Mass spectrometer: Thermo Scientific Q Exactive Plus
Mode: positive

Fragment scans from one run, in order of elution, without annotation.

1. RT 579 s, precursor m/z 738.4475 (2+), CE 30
102.0675 11
103.0389 70
113.0598 8
117.0910 10
131.0702 17
133.0859 98
147.0650 11
175.0971 8
177.1121 34
191.0918 9
221.1384 15
229.6520 9
251.6638 9
720.9298 23
721.4299 17
729.9349 25
730.4358 15
738.4487 100

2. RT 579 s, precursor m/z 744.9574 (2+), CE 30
113.0597 5
117.0909 7
124.0806 5
131.0701 7
133.0858 100
175.0964 4
177.1121 39
199.1252 11
207.6387 7
221.1385 21
229.6518 10
243.1518 8
251.6644 9
265.1644 4
273.6775 6
283.1738 5
744.9564 5
1180.7327 5

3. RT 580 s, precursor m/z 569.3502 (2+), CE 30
87.0442 15
89.0598 73
102.0675 7
117.0546 100
117.0911 5
131.0699 4
133.0859 48
161.0808 10
177.1121 17
221.1386 8
221.6367 6
229.6525 5
243.6497 8
251.6651 5
265.6623 5
560.8382 13
561.3406 9
569.3529 14

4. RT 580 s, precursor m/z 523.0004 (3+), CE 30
117.0910 6
124.0808 10
131.0700 8
133.0859 100
155.0989 10
177.1121 53
199.1252 18
207.6387 7
221.1387 31
229.6516 10
243.1515 16
251.6643 11
265.1647 10
273.6780 9
511.6496 16
511.9843 10
517.3253 12
517.6592 9

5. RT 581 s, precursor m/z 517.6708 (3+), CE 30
117.0912 6
124.0808 10
131.0706 6
133.0859 100
134.0892 6
146.0939 7
155.0992 11
177.1122 49
199.1251 21
221.1385 27
229.6520 11
239.1488 5
243.1518 13
251.6644 7
265.1649 8
273.6790 6
753.4744 9
753.9704 5

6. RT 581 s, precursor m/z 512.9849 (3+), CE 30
124.0804 10
129.0546 9
131.0701 15
133.0859 100
134.0889 8
147.0651 14
155.0992 10
175.0963 12
177.1122 47
191.0919 9
199.1251 11
221.1383 22
243.1520 12
251.6653 8
495.6308 18
495.9664 17
501.3066 13
501.6378 12

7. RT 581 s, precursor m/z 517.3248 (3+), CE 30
117.0912 5
124.0807 13
131.0703 5
133.0859 100
134.0892 5
146.0937 6
155.0990 12
175.0969 5
177.1121 48
199.1253 21
207.6389 7
221.1384 26
221.6403 6
229.6519 10
243.1514 15
251.6649 9
265.1651 8
283.1756 6

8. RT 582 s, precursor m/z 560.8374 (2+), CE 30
80.0548 3
87.0442 17
89.0597 58
117.0546 100
117.0910 4
118.0578 3
131.0701 3
133.0858 40
161.0808 9
177.1122 14
199.1251 4
221.1384 8
221.6367 6
229.6518 4
243.6491 4
249.1340 3

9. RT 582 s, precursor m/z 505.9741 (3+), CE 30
117.0909 4
124.0807 18
131.0702 6
133.0858 100
134.0892 5
146.0938 11
155.0991 22
164.1043 7
168.1067 6
175.0965 4
177.1121 55
177.6138 4
199.1252 24
199.6270 4
221.1385 24
243.1513 6
265.1647 4
283.1751 7

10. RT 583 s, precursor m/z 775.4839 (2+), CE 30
113.0596 5
117.0910 8
131.0701 7
133.0859 100
175.0968 5
177.1122 39
199.1247 5
221.1387 16
229.6517 8
243.1516 6
251.6641 7
273.6774 7
283.1747 6
758.4545 5
766.9718 35
767.4724 27
767.9725 8
775.4851 69

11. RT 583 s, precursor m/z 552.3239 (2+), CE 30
80.0547 11
80.5565 4
87.0442 37
89.0598 89
97.4246 9
102.0673 11
117.0546 100
117.0908 5
118.0583 4
124.0807 5
131.0709 6
133.0859 58
155.0996 8
161.0809 10
177.1126 32
199.1247 13
221.1393 16
243.1520 7

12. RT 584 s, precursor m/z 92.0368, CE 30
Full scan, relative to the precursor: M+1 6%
52.0189 66
70.1825 44
89.0022 100

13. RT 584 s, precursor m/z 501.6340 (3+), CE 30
109.0572 7
117.0909 13
124.0806 10
129.0547 6
131.0703 13
133.0858 100
146.0940 8
147.0652 5
155.0990 12
175.0964 7
175.1327 5
177.1121 47
199.1253 21
221.1385 26
243.1515 12
265.1644 8
283.1750 6
485.3323 10

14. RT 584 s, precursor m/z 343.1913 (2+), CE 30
88.0234 9
89.0597 52
110.0362 100
110.5380 11
133.0860 19
149.0235 11
193.0494 27
195.1227 27
207.0943 8
229.1073 88
229.6088 18
237.0761 21
281.1022 42
325.1280 35
326.1659 9
369.1544 18
413.1823 9
457.2078 16

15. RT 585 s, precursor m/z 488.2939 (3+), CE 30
102.0676 16
103.0390 89
117.0911 10
124.0812 11
129.0547 9
131.0705 13
133.0860 100
146.0937 10
155.0987 9
175.0973 13
177.1123 45
199.1253 15
221.1388 14
221.6404 9
229.6529 8
235.1167 9
243.1519 13
280.6664 8

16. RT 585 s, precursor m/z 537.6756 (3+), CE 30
117.0909 6
124.0807 13
131.0703 7
133.0859 100
155.0991 10
177.1122 48
199.1253 18
207.6385 8
221.1387 30
229.6523 12
243.1517 16
251.6650 11
265.1645 7
273.6782 9
526.3253 12
526.6597 12
532.0015 13
532.3356 11

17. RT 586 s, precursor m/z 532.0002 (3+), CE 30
117.0909 7
124.0808 12
131.0703 6
133.0860 100
146.0938 5
155.0991 9
175.0968 6
177.1122 50
199.1253 19
207.6386 7
221.1387 32
221.6414 6
229.6519 10
243.1516 17
251.6651 8
265.1644 9
273.6779 6
283.1754 5

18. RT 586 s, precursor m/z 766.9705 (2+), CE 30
117.0911 7
124.0808 6
131.0700 9
133.0860 100
134.0889 4
175.0974 7
177.1123 43
199.1254 9
207.6383 11
221.1385 27
229.6521 14
243.1517 8
251.6645 10
265.1641 4
283.1746 7
295.6918 5
771.3396 5
1004.6080 4

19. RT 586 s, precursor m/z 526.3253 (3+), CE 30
117.0912 5
124.0807 13
131.0704 6
133.0859 100
134.0892 4
146.0938 11
155.0991 13
175.0968 5
177.1121 52
199.1253 24
207.6388 4
221.1387 32
221.6406 5
229.6517 5
243.1517 11
251.6654 4
265.1648 8
283.1750 6

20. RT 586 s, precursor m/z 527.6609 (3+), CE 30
109.0572 11
124.0808 10
129.0547 11
131.0704 15
133.0859 100
147.0652 14
155.0991 11
175.0967 12
177.1122 44
191.0914 10
199.1252 13
221.1386 23
229.6521 10
243.1517 10
510.3070 16
510.6420 12
515.9818 15
516.3157 15

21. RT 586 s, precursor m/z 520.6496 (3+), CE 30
117.0912 4
124.0806 19
131.0702 7
133.0859 100
134.0891 5
146.0938 11
155.0991 22
164.1044 9
168.1068 5
177.1122 62
177.6145 4
199.1254 27
199.6275 5
221.1386 27
243.1518 7
265.1644 4
283.1751 8
327.2016 4

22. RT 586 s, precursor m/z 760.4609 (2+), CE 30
117.0912 10
124.0807 6
131.0702 15
133.0860 87
147.0652 9
175.0966 9
177.1122 34
184.0739 7
221.1383 13
229.6525 5
235.1189 6
243.1526 6
280.6688 6
751.9495 44
752.4507 24
752.9482 6
760.4630 100
1194.7062 5

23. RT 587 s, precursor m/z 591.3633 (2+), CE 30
87.0442 13
89.0598 65
117.0546 100
117.0910 5
133.0859 40
161.0810 10
177.1122 18
221.1384 6
221.6362 6
229.6522 5
243.6498 6
265.6626 5
343.1656 74
344.1689 8
466.2336 5
467.2411 4
582.8526 14
583.3541 6

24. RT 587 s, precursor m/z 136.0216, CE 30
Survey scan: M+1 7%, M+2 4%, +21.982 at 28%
60.2161 22
72.9991 25
77.7642 31
92.1897 24
136.0217 100

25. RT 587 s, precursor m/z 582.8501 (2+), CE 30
87.0442 11
89.0598 52
102.0676 3
117.0546 100
117.0911 4
118.0580 4
133.0860 34
161.0812 10
177.1124 13
221.1386 6
221.6365 4
243.6492 5
249.1324 3

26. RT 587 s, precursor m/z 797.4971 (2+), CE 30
113.0598 5
117.0911 8
124.0808 7
131.0704 9
133.0860 100
155.0990 5
175.0962 6
177.1123 38
199.1255 7
221.1389 15
229.6519 10
243.1515 6
251.6653 9
273.6776 7
788.9856 37
789.4863 30
789.9871 8
797.4987 88

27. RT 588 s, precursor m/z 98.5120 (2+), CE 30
53.6335 7
55.0550 12
57.9355 17
63.2672 7
67.8921 16
67.8960 53
70.0658 15
71.0499 7
72.9378 21
79.0546 32
80.8741 8
81.0702 100
87.0041 43
90.9478 14
113.9640 27
131.9746 16
140.8573 7
146.5829 7

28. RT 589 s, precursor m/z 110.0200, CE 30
60.5269 78
61.4126 79
82.4545 80
85.2790 79
85.4272 100
87.6855 67
94.4971 83

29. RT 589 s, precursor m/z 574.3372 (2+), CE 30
80.0547 14
87.0442 44
89.0598 82
97.4212 7
97.4281 8
102.0676 12
117.0546 100
117.0910 6
118.0585 5
124.0812 7
131.0705 6
133.0859 63
155.0995 10
161.0809 11
177.1121 32
199.1258 12
221.1386 18
243.1519 5

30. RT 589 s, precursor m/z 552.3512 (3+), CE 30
117.0910 7
124.0806 11
133.0859 100
155.0991 9
177.1121 47
199.1253 19
207.6388 9
221.1385 29
229.6519 12
243.1516 16
251.6651 13
265.1647 7
273.6777 7
541.0014 15
541.3353 11
546.6769 15
547.0105 15
547.3425 6

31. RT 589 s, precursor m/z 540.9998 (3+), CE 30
117.0912 6
124.0807 14
131.0699 7
133.0859 100
134.0890 5
146.0938 6
155.0990 12
164.1045 5
168.1072 5
175.0967 5
177.1121 58
199.1253 27
199.6260 5
221.1386 30
229.6516 9
243.1513 15
265.1644 9
283.1751 5

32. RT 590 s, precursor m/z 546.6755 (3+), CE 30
117.0908 7
124.0805 13
131.0701 7
133.0858 100
146.0937 6
155.0988 8
175.0963 5
177.1121 50
199.1251 20
207.6388 6
221.1384 31
221.6400 5
229.6521 12
243.1516 15
251.6650 8
265.1642 8
273.6774 6
283.1750 7

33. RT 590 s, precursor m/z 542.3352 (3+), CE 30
124.0807 13
129.0543 11
131.0702 13
133.0858 100
134.0893 9
147.0652 14
155.0991 9
175.0964 12
177.1121 49
191.0908 8
199.1251 15
221.1385 25
229.6519 10
243.1515 10
524.9815 10
525.3163 10
530.6579 16
530.9907 17

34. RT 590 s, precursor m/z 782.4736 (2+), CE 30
117.0906 7
131.0703 15
133.0860 88
147.0652 13
175.0962 5
177.1123 36
193.0496 7
221.1383 13
229.6518 9
235.1181 7
236.6415 6
243.1514 6
251.6649 8
258.6552 5
773.9620 29
774.4622 21
774.9703 12
782.4750 100

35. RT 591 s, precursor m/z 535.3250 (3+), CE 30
117.0909 5
124.0806 19
131.0702 6
133.0858 100
134.0892 5
146.0937 11
155.0990 19
164.1044 6
168.1068 5
175.0966 6
177.1121 60
199.1252 26
199.6270 4
221.1386 28
221.6404 5
243.1518 9
265.1645 4
283.1750 6

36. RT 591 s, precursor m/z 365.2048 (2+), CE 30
88.0232 14
89.0597 38
110.0361 100
110.5382 10
133.0858 10
149.0233 8
193.0496 17
195.1229 12
229.1074 10
237.0746 11
251.1201 46
251.6198 7
273.1329 9
281.1016 23
325.1283 29
348.1781 12
369.1544 22
413.1792 6

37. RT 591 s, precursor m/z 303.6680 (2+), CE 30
70.3396 8
108.0807 8
110.0602 16
111.1166 7
124.0756 100
125.0839 48
138.0912 10
166.0856 6
168.1013 8
180.1018 90
191.0804 6
226.8933 7
285.6575 9
294.6627 53
295.1641 29
303.6678 82
358.1763 19
359.1823 9

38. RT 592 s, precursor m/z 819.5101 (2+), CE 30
117.0911 8
124.0806 7
131.0704 9
133.0859 100
134.0889 5
155.0990 5
175.0965 6
177.1121 43
199.1251 6
207.6389 6
221.1384 16
229.6520 9
251.6651 9
273.6779 9
810.9981 33
811.4996 33
812.0005 8
819.5113 90

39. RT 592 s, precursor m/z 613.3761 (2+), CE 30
87.0441 12
89.0597 53
102.0676 3
117.0546 100
117.0910 4
118.0578 3
133.0858 35
161.0809 9
177.1120 12
221.1387 5
221.6365 5
229.6520 4
243.6488 7
265.6626 4
604.8644 15
605.3663 5
613.3781 23

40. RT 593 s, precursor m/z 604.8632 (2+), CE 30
87.0442 15
89.0598 54
117.0546 100
117.0911 4
118.0577 3
131.0705 3
133.0859 40
161.0810 10
177.1121 15
199.1256 4
221.1387 7
221.6365 5
229.6526 4
243.6495 6

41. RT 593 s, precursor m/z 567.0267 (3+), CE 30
124.0807 15
131.0704 6
133.0859 100
146.0936 8
155.0991 12
177.1121 47
199.1253 16
207.6388 8
221.1386 32
229.6519 13
243.1515 13
251.6648 12
265.1655 7
273.6776 10
555.6769 12
556.0101 8
561.3524 19
561.6862 14

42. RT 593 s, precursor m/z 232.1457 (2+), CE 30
57.0705 26
58.9956 39
60.0814 15
63.1066 4
71.0860 7
85.0286 100
86.9900 43
105.0006 22
174.1278 57
191.6498 4
209.1429 13
209.6435 4
244.1555 5
258.1701 13
272.1859 13
286.2018 22
300.2179 9
342.2639 30

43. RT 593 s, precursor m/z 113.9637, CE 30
65.3172 23
66.0654 21
66.6287 21
68.1085 100
96.0045 20
97.4264 72
99.6298 21
99.9690 26

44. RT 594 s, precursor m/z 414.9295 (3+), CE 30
87.0442 13
89.0598 69
97.4221 5
102.0677 6
117.0547 100
119.0859 5
124.0806 6
133.0860 61
146.0944 5
161.0809 7
177.1123 28
193.0497 15
199.1250 9
221.1392 16
221.6371 8
237.0760 33
243.6493 5
265.1637 5

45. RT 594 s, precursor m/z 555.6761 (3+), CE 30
117.0910 6
124.0806 15
131.0703 8
133.0859 100
134.0892 5
146.0940 7
155.0992 14
175.0967 5
177.1122 53
199.1254 22
199.6268 6
207.6387 5
221.1386 35
221.6399 5
229.6516 6
243.1515 17
265.1648 11
283.1755 7

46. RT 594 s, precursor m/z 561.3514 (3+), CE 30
117.0911 6
124.0806 14
131.0701 8
133.0859 100
134.0892 4
146.0938 6
155.0992 10
175.0967 5
177.1122 50
199.1254 19
207.6388 7
221.1386 31
229.6516 11
243.1516 16
251.6646 9
265.1643 9
273.6782 6
283.1751 7

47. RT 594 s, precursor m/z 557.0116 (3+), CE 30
124.0807 9
129.0546 12
131.0702 15
133.0859 100
134.0893 8
147.0654 14
155.0991 10
177.1122 44
191.0914 9
199.1255 14
221.1387 23
229.6519 10
243.1519 11
251.6652 9
539.6573 18
539.9923 12
545.3328 17
545.6658 19

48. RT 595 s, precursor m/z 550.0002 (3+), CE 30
117.0910 6
124.0807 18
131.0703 8
133.0859 100
134.0892 5
146.0938 11
155.0990 19
164.1044 8
168.1069 6
175.0967 4
177.1122 61
177.6138 4
199.1253 29
199.6274 4
221.1386 30
243.1517 9
265.1646 6
283.1753 7

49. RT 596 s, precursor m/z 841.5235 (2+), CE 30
117.0910 9
124.0808 6
131.0703 9
133.0859 98
134.0891 6
175.0966 7
177.1122 40
199.1253 7
207.6387 5
221.1385 19
229.6519 10
243.1516 6
251.6651 12
273.6786 6
833.0103 39
833.5119 37
834.0135 15
841.5242 100

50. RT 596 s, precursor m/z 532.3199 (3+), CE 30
117.0908 8
124.0807 12
129.0542 10
131.0702 22
133.0859 100
134.0887 9
147.0652 15
155.0990 8
175.0967 10
177.1121 43
191.0916 10
199.1255 10
221.1385 24
229.6522 9
235.1187 8
526.6469 8
526.9805 7
532.3248 7

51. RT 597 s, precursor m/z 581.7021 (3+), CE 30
124.0806 11
131.0703 7
133.0859 100
146.0937 7
155.0991 11
177.1122 52
199.1252 16
207.6388 9
221.1386 28
229.6519 14
243.1515 16
251.6648 13
265.1646 11
273.6778 9
570.3521 12
570.6863 8
576.0281 20
576.3624 14

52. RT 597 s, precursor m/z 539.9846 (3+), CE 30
117.0910 6
124.0806 19
129.0545 9
131.0702 14
133.0859 100
134.0890 5
146.0936 11
155.0991 20
164.1042 7
168.1070 7
175.0963 9
177.1121 55
199.1253 23
199.6268 5
221.1385 29
243.1513 9
283.1766 7
327.2014 5

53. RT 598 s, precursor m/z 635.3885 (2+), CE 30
89.0598 53
102.0676 4
117.0547 100
117.0910 4
118.0580 3
133.0860 36
161.0809 10
177.1123 13
221.1390 5
221.6368 6
229.6526 3
243.6496 6
251.6655 5
265.6624 4
626.8778 16
627.3783 6
635.3910 32

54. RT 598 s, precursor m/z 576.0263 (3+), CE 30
124.0808 12
131.0703 6
133.0860 100
134.0892 5
146.0939 5
155.0991 12
177.1122 52
199.1253 20
207.6388 8
221.1387 31
229.6518 12
243.1516 14
251.6647 11
265.1649 8
270.8401 6
273.6781 7
285.5157 6
327.2012 5

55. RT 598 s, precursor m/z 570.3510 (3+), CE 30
124.0806 13
131.0702 8
133.0859 100
134.0894 5
146.0938 8
155.0991 14
164.1045 5
168.1072 5
177.1122 56
199.1254 28
207.6390 5
221.1387 36
221.6406 6
229.6518 7
243.1518 16
251.6649 6
265.1649 11
283.1757 7

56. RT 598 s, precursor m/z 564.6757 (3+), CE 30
117.0909 7
124.0806 19
131.0702 8
133.0858 100
134.0892 4
146.0937 10
155.0990 20
164.1044 7
168.1068 6
175.0963 5
177.1121 63
199.1253 29
199.6268 5
221.1385 31
221.6401 4
243.1515 9
265.1646 6
283.1756 7

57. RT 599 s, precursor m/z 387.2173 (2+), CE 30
88.0231 12
89.0598 42
110.0362 100
110.5379 10
133.0858 13
176.0757 7
193.0495 17
195.1231 8
237.0753 13
251.1207 11
273.1332 40
273.6350 10
281.1021 18
295.1467 28
295.6480 9
325.1280 18
369.1545 18
370.1924 13

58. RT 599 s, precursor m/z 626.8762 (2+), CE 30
87.0441 15
89.0598 53
117.0546 100
124.0757 5
133.0859 38
161.0809 10
164.0706 9
166.0867 8
177.1122 12
182.0812 6
221.1384 7
221.6373 5
243.6495 5
265.6617 5
307.1645 11
308.1684 10
319.1649 5
320.1692 6

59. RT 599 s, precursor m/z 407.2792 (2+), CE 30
59.0497 35
89.0597 23
133.0857 16
133.1012 12
145.1009 17
147.1171 14
159.1168 13
161.1323 15
213.1640 23
307.2420 29
325.2528 32
335.2372 29
343.2632 26
353.2476 100
354.2521 13
371.2581 65
389.2686 90
407.2792 33

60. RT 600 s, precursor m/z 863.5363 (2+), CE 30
124.0806 6
131.0703 10
133.0859 100
155.0987 4
175.0964 8
177.1120 37
207.6382 5
221.1385 14
229.6515 7
251.6651 9
273.6772 7
283.1748 5
855.0232 31
855.5261 35
856.0223 9
863.5372 87
1224.7505 4
1356.8293 5

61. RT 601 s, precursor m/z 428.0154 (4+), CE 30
124.0806 24
131.0701 5
133.0860 100
134.0896 5
146.0939 17
155.0992 20
155.6008 4
164.1043 6
168.1069 7
175.0965 4
177.1123 62
199.1254 27
221.1387 28
221.6404 6
243.1519 10
265.1645 6
283.1749 6
327.2019 4

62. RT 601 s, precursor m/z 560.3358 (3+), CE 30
117.0909 7
124.0806 14
129.0546 9
131.0703 15
133.0859 100
146.0936 7
147.0650 5
155.0991 11
168.1074 5
175.0965 9
177.1123 51
199.1254 20
221.1386 31
235.1175 6
243.1515 13
251.6647 6
265.1650 9
283.1753 5

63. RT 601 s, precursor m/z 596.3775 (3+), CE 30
124.0807 11
131.0704 7
133.0859 100
155.0990 9
177.1122 48
199.1254 14
221.1387 30
229.6520 13
243.1518 11
251.6651 13
265.1646 7
273.6779 10
585.0283 12
585.3627 9
590.7036 26
591.0383 16
591.3712 9
596.3781 8

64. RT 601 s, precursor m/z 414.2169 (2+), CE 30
67.7969 4
73.0288 4
87.0441 9
88.0233 4
89.0598 58
110.0363 14
133.0859 32
149.0235 32
177.1122 10
193.0496 65
194.0529 5
237.0759 100
238.0795 10

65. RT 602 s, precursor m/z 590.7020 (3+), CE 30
124.0807 12
131.0702 7
133.0860 100
146.0937 7
155.0991 8
177.1123 48
199.1254 16
207.6391 9
221.1387 34
221.6403 5
229.6519 13
243.1517 14
251.6647 11
265.1647 9
270.8394 5
273.6783 7
283.1747 7
343.1656 26

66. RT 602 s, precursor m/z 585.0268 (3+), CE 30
124.0807 14
131.0704 7
133.0859 100
134.0892 5
146.0938 7
155.0992 12
175.0967 6
177.1122 51
199.1253 24
207.6390 5
221.1386 36
221.6400 5
229.6517 7
243.1517 17
251.6650 6
265.1644 10
283.1756 6
309.1917 5

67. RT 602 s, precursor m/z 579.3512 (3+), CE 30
124.0806 20
131.0703 7
133.0858 100
134.0891 5
146.0938 11
155.0990 21
164.1044 8
168.1068 6
175.0965 5
177.1121 62
199.1252 30
199.6271 5
221.1385 33
221.6404 5
243.1514 10
265.1646 5
283.1753 8
327.2015 4

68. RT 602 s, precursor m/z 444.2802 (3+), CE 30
102.0676 14
117.0546 100
117.0910 4
124.0808 9
131.0703 4
133.0859 65
134.0893 5
149.0234 5
155.0992 7
161.0809 9
177.1122 30
193.0496 16
199.1254 10
221.1385 15
221.6373 7
243.1518 5
243.6507 6
265.1644 4

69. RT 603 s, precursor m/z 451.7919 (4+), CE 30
131.0704 5
133.0858 100
134.0891 6
146.0940 6
155.0989 11
168.1069 6
177.1122 52
199.1255 19
207.6383 6
221.1385 31
221.6402 5
229.6518 10
243.1517 15
251.6647 9
265.1648 7
283.1735 6
285.5148 7
591.3627 5

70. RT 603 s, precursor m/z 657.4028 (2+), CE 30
102.0672 3
117.0545 100
117.0909 5
133.0858 34
161.0808 11
177.1121 13
221.1383 6
221.6366 6
229.6520 3
243.6492 7
251.6643 4
265.6618 4
273.6772 3
648.8903 15
649.3930 6
657.4037 37

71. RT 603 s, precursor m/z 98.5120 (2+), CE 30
55.0548 15
57.5023 6
57.9353 13
68.0554 14
68.0595 31
70.0656 13
72.9375 15
79.0545 25
81.0701 100
87.0043 36
90.9476 7
113.9634 24
119.1807 6
154.9891 8

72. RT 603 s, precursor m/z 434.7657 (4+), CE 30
124.0806 24
124.5823 5
131.0703 5
133.0858 100
134.0893 5
146.0937 16
155.0989 17
164.1045 7
168.1068 6
177.1121 48
190.1193 3
199.1251 17
221.1386 16
239.1490 4
265.1639 4
283.1751 7
327.2015 5
371.2292 3

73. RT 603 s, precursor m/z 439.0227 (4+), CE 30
124.0806 21
131.0701 6
133.0858 100
134.0890 6
146.0937 11
155.0990 17
164.1043 5
168.1066 7
175.0969 4
177.1121 55
177.6138 5
199.1252 25
199.6266 4
221.1385 30
221.6395 6
243.1515 11
265.1645 5
283.1747 7

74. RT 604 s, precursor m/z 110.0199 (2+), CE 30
56.0441 16
56.5177 16
65.8039 18
66.2038 15
68.0244 32
68.0283 100
74.8741 16
97.4277 40
105.0496 16
184.9507 16
